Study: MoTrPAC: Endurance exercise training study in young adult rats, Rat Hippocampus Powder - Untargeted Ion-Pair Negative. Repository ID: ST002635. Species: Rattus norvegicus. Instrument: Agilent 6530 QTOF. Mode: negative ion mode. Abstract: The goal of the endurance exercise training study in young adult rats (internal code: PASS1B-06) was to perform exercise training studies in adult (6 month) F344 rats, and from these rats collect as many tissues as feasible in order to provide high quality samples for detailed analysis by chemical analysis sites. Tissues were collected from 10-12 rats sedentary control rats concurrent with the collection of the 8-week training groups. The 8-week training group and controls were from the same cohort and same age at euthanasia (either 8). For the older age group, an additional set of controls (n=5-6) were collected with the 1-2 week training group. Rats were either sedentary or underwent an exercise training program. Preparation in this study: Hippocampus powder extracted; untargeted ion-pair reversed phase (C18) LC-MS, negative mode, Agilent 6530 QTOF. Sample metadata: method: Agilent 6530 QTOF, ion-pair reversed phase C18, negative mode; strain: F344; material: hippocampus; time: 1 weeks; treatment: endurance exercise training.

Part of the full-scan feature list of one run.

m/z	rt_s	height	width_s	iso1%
630.115	149	1.1e3	13	-
774.064	149	1.1e3	9	-
441.006	150	2.6e3	14	-
610.060	150	1.9e3	12	-
628.041	150	1.5e3	19	-
429.050	150	1.3e3	13	-
443.003	150	1.2e3	19	-
752.040	150	1.0e3	5	-
565.035	151	1.3e3	9	-
516.990	151	1.3e3	14	-
658.110	151	1.2e3	15	-
521.006	151	1.0e3	10	-
483.055	152	1.6e3	15	-
548.037	152	1.0e3	5	-
505.035	153	2.6e3	13	-
299.005	153	1.6e3	19	-
407.068	153	1.4e3	19	-
458.100	153	9.7e2	13	-
463.011	154	2.5e3	14	-
456.995	154	1.8e3	19	-
714.960	154	1.3e3	10	-
640.968	154	1.2e3	19	-
581.018	154	1.2e3	18	-
638.970	155	1.9e3	14	-
574.950	155	1.4e3	18	-
616.920	155	1.4e3	21	-
620.985	155	1.3e3	8	-
656.949	155	1.3e3	17	-
570.054	155	1.0e3	5	-
796.953	155	9.6e2	9	-
538.994	156	2.1e3	14	-
480.985	156	1.8e3	21	-
381.007	156	1.6e3	12	-
702.994	156	1.4e3	10	-
422.996	156	1.1e3	11	-
572.943	156	1.1e3	17	-
381.009	157	1.4e3	19	-
576.937	157	1.4e3	13	-
632.957	157	1.3e3	14	-
798.950	157	1.1e3	7	-
